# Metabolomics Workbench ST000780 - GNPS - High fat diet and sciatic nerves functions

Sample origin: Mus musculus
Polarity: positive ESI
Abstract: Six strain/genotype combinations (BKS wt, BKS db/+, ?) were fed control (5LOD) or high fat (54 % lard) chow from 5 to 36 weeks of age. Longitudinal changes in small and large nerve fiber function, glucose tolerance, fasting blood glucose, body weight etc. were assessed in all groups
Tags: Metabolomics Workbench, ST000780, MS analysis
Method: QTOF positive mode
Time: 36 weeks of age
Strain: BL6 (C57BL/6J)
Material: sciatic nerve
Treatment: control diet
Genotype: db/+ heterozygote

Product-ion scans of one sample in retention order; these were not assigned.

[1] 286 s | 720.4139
83.0871 12
100.1135 150
509.1833 8
605.5502 12
621.3063 109
718.1031 8
720.4119 999

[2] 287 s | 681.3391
59.0628 60
335.1769 55
453.1221 64
509.1836 277
565.2446 227
621.3083 999
622.3120 56

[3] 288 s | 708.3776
88.0770 120
509.1809 20
565.2458 17
621.3070 153
708.3767 999

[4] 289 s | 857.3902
195.0358 216
237.0824 999
672.5034 208
857.3820 450

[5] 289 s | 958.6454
509.1820 95
565.2440 110
621.3074 999
958.6401 393

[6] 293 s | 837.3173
217.0180 222
643.2900 999
837.3162 979

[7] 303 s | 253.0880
59.0632 366
116.9683 630
134.9790 41
195.0363 999
253.0880 114

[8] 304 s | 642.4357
105.0706 146
385.2975 77
505.3509 83
625.4054 999
642.4352 461

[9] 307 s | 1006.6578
599.3201 38
635.2498 42
653.2564 95
691.3077 41
709.3224 132
747.3669 40
765.3765 175
821.4438 145
944.4719 77
1006.6586 999

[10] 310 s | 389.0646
116.9686 352
134.9792 45
195.0365 999
371.0558 193
389.0660 56

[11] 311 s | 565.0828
116.9688 40
195.0351 247
310.9980 58
329.0079 136
353.0436 41
371.0533 999
565.0779 112

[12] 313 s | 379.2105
119.0836 169
149.0228 991
196.9456 299
214.9565 999
249.0715 245
256.9635 435
256.9916 435
279.0951 259
280.1039 895
319.0052 208

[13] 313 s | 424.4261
59.0630 951
149.0245 83
239.1455 171
325.1970 41
407.3335 151
424.4255 999

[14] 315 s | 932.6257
259.1693 999
503.1874 364
672.4943 130
800.6014 148
859.5217 225
872.4725 612
873.4739 127
897.5801 190
915.5928 873
932.6260 674

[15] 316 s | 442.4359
59.0628 704
100.1139 33
327.2812 46
384.3163 50
425.3048 53
442.4414 999

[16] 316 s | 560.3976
116.9691 120
195.0358 999
366.2872 46
380.2758 63
380.2950 63
396.9823 129
446.9711 136
560.3976 115

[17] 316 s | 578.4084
116.9738 42
195.0353 999
578.4083 104

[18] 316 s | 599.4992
93.0706 12
95.0829 12
133.0876 9
313.2741 96
367.2754 12
449.7159 10
469.4134 14
581.4048 8
590.8781 12
599.5054 999

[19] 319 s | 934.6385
471.2373 134
527.3000 222
581.2375 138
637.2996 199
675.3508 124
693.3624 280
731.4135 190
749.4241 421
805.4861 146
934.6350 999

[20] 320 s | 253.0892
59.0626 425
116.9682 679
134.9780 62
195.0362 999
253.0877 100

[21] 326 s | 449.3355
59.0639 999
116.9696 413
195.0371 308
244.8221 172
254.9944 154
255.0127 220
330.9294 301
388.9748 272
414.3679 168
449.3389 984

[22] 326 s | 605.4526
59.0617 255
195.0303 45
195.0420 67
217.0184 619
411.0411 325
411.0610 97
559.3915 76
605.4606 999

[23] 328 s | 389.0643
116.9680 276
134.9785 40
195.0363 999
371.0550 177
389.0645 59

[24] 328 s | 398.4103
59.0626 999
340.3557 143
381.2414 71
398.4135 225

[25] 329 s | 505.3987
59.0623 286
195.0317 31
505.4006 999

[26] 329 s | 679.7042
184.0730 999
185.0769 153
340.3574 250
679.7092 57

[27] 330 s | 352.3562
59.0647 18
88.0846 15
146.8756 69
148.8881 72
232.9849 161
251.0035 19
293.0103 127
335.2158 61
335.2833 43
352.3556 999

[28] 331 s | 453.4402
88.0765 999
187.0333 123
217.0141 111
239.1474 78
259.0616 314
436.3722 70
453.4418 350

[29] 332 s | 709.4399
59.0620 44
88.0777 44
184.0801 29
605.0687 36
611.4821 161
692.5405 38
709.4418 999

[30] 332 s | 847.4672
195.0357 225
662.6042 173
750.5805 999
830.5377 150

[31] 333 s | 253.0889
59.0628 413
116.9685 707
134.9786 67
195.0367 999
253.0919 84

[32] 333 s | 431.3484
116.9683 250
134.9773 50
165.0893 43
167.0704 93
195.0346 750
237.0837 999

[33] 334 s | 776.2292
266.9997 77
281.0515 191
341.0183 175
355.0708 462
371.1013 430
429.0892 227
445.1200 237
503.1103 157
741.1932 147
776.2310 999

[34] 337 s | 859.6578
184.0733 108
283.0193 55
469.3315 12
469.3471 14
577.5226 42
599.5015 12
625.5098 28
674.5308 12
760.5811 9
859.6595 999

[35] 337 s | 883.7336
437.3599 106
469.3278 999
689.5541 57

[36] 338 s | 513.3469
59.0630 26
85.0305 107
379.2874 515
392.9826 27
397.2985 67
435.3159 56
453.3440 101
513.3449 999

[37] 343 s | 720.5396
100.1128 41
184.0731 999
185.0767 175
282.2795 105
283.2831 91
577.5033 45
605.5433 77
621.3086 50
703.5532 91

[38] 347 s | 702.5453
184.0733 290
185.0753 43
223.0621 54
280.2644 94
282.2782 226
308.2943 251
355.0662 33
429.0760 49
700.3312 42
702.5547 999

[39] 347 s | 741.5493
184.0710 23
195.0402 26
551.5031 50
552.5081 433
558.4747 41
558.4948 85
682.4726 216
706.5843 20
724.5203 24
741.5464 999

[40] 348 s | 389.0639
116.9687 294
134.9782 41
195.0366 999
371.0533 170
389.0667 53

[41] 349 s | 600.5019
100.1130 312
313.2764 31
327.2231 24
344.2390 28
362.2550 33
411.3407 43
467.3696 65
495.4055 40
565.4819 101
600.4999 999

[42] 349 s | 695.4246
59.0622 55
116.9690 77
184.0721 58
195.0357 999
498.4483 60
580.5394 387
637.3416 199
695.4180 289

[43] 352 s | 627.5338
149.0755 10
203.1803 11
341.3053 135
420.3827 25
497.4120 177
609.4624 88
627.5327 999

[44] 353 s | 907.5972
603.5304 45
627.5305 82
628.5356 572
629.5415 507
630.5441 999
890.5657 261
907.5962 254

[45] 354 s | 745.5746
184.0737 266
308.2939 228
601.5163 45
602.5194 435
727.5756 27
728.5533 163
745.5818 999

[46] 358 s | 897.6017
184.0745 193
703.5733 999
897.6003 187

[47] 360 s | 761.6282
184.0733 353
703.5726 999

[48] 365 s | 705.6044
184.0733 999
185.0762 348
186.0773 159
687.5689 45

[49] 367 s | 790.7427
184.0728 56
369.3510 771
404.3886 265
603.5339 85
604.5363 113
605.5435 999
649.5182 54

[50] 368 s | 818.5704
184.0738 142
339.2895 26
478.2929 31
576.5666 27
599.5026 37
629.5473 37
633.5722 213
738.6241 216
760.5709 74
818.5692 999

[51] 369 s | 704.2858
184.0738 999
185.0770 152

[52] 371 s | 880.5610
184.0741 449
264.2699 61
585.5768 79
602.5885 68
603.5343 94
603.5934 204
765.6422 999
782.6293 114
783.6516 332
863.6060 423

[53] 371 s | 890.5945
613.5539 999
705.5803 326
873.5809 349
890.5907 332

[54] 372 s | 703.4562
184.0738 999
685.5622 56
703.4498 299

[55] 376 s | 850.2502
281.0511 97
297.0827 40
341.0194 93
355.0699 393
371.1017 291
429.0889 147
445.1202 188
790.4943 39
815.2117 170
850.2454 999

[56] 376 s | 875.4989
116.9688 56
195.0358 991
689.6355 57
690.6472 526
707.5319 45
815.5524 55
875.4942 999

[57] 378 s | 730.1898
184.0735 999
185.0771 77
308.2965 49
712.5759 62

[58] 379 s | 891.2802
606.5518 259
614.5604 275
629.6044 227
706.5813 634
791.6533 691
792.6592 492
793.6638 676
831.5140 218
833.5889 552
891.2740 999

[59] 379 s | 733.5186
125.0003 56
184.0734 999
185.0763 363
731.1995 77

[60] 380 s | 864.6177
184.0736 116
806.5668 999
864.6190 183

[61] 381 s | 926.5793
184.0736 106
732.5516 999
926.5804 217

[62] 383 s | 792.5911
605.5494 190
606.5527 255
607.5542 999

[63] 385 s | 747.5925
184.0739 276
308.2962 43
603.5336 22
604.5375 351
730.5661 44
747.5995 999

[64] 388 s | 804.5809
184.0738 71
605.5499 999
621.4860 396
745.4764 398

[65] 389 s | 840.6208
184.0737 136
655.5638 397
699.5327 131
782.5673 999

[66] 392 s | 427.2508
164.9856 191
179.0016 308
180.9790 34
194.9956 49
247.0644 142
261.0801 47
263.0575 18
265.0757 21
324.3298 26
427.2524 999

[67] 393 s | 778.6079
184.0734 246
593.5499 44
601.5172 55
605.5499 78
637.5182 173
720.5506 999
760.6116 88

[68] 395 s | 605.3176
117.0109 75
427.2502 185
428.2530 545
472.2236 26
570.3347 114
575.3030 350
588.3456 54
605.3134 999

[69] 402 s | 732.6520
125.0003 58
184.0737 999
185.0766 329
714.5973 87
730.2585 52

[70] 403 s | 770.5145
184.0732 78
262.2527 69
264.2693 92
572.5375 369
590.5530 340
629.5283 171
711.4726 72
727.4598 207
752.6016 713
770.5106 999

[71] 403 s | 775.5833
339.2921 137
340.2928 137
385.2737 851
386.2774 999
390.2764 466
391.2817 366
508.2804 56
509.2892 79
634.5259 562
757.5286 62

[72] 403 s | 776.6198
184.0742 202
385.2729 175
386.2779 298
387.2797 194
390.2764 83
391.2794 133
392.2844 67
591.5699 354
635.5296 160
718.5718 999

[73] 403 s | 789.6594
184.0732 233
731.6040 999

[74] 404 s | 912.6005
184.0732 112
718.5717 999
832.6583 173
912.5989 254

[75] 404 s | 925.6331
184.0733 174
631.6196 70
731.6033 999
793.6727 392
811.6824 147
891.6399 283
925.6320 188

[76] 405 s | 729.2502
264.2682 320
265.2715 162
282.2782 44
530.5275 46
531.5306 116
548.5365 141
549.5413 384
567.5522 52
710.5928 178
711.5933 999

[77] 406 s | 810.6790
184.0734 999
264.2681 144
612.6061 74
630.6150 242
792.6669 586
807.9971 45

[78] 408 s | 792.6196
184.0737 242
607.5545 83
651.5328 78
734.5657 999

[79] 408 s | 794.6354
184.0732 393
185.0767 54
653.5398 83
735.5684 134
736.5728 999

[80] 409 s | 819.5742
184.0736 163
760.5803 84
761.5845 999

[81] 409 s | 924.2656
355.0693 150
371.0995 150
429.0872 110
445.1190 85
630.6165 183
792.6664 999
810.6760 312
889.2254 83
890.6312 537
924.2657 517

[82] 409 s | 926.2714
632.6276 251
650.6404 724
732.6093 138
792.6606 158
793.6657 235
794.6739 356
812.6929 642
891.6353 139
892.6439 849
926.2619 999

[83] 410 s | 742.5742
184.0735 195
601.5166 673
627.5370 60
734.5629 34
742.5646 999

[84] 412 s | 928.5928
184.0731 119
650.6413 97
651.6405 58
652.6489 139
734.5659 999
796.6633 114
812.6934 55
814.6967 192
894.6514 297
928.5916 251

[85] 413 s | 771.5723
184.0726 289
573.5438 111
591.5549 140
599.4945 135
630.5379 108
723.4899 179
753.6016 461
760.5814 999
761.5958 101
762.6008 57

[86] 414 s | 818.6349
184.0733 151
633.5792 562
760.5820 999

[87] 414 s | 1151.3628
184.0740 78
599.5035 44
723.4999 53
760.5788 999
761.5917 140
782.5657 997
783.5641 95
1151.3582 261

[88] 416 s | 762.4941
125.0004 59
184.0739 999
185.0766 536
186.0784 266
385.2737 58
760.1454 114

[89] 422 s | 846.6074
659.5962 125
660.5994 173
661.6025 999
788.6035 290
846.6119 723

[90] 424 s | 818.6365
184.0735 143
633.5797 386
677.5467 48
760.5817 999

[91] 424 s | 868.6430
184.0730 110
683.5958 131
810.5995 999
868.6414 234

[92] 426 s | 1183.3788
289.1494 80
937.1057 105
993.6498 99
1050.1949 80
1087.3394 82
1120.3612 270
1120.6960 319
1173.2655 117
1173.7621 84
1183.3838 999

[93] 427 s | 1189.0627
937.1133 86
1087.3380 88
1087.6764 95
1120.3634 281
1120.6942 341
1173.2654 104
1178.0536 87
1183.3862 971
1183.7242 999
1184.0492 83

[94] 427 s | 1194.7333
289.1506 104
1120.3608 354
1120.6938 411
1173.2662 105
1177.7136 105
1178.0458 94
1183.3866 999
1183.7203 899
1189.0613 110
1189.3965 101

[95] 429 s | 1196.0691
1121.3661 209
1121.6998 271
1122.0341 73
1179.0470 77
1184.3865 567
1184.7238 999
1185.0582 249
1190.3999 106
1190.7206 95
1196.0591 80

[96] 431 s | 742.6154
250.2527 40
264.2693 260
544.5446 116
562.5553 412
580.5648 63
601.5073 47
627.5308 69
724.6091 999
742.6115 739

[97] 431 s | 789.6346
184.0731 54
264.2679 113
562.5512 60
574.5532 298
592.5638 365
610.5719 49
754.6157 999
772.6260 466

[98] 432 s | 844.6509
184.0735 137
659.5937 733
786.5974 999

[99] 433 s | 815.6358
59.0625 36
184.0727 145
264.2668 65
600.5670 177
618.5770 219
636.5901 41
755.4666 82
780.6288 645
798.6397 383
815.6313 999

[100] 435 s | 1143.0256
264.2678 60
516.5189 52
534.5208 999
552.5318 773
574.5248 49
754.6200 46
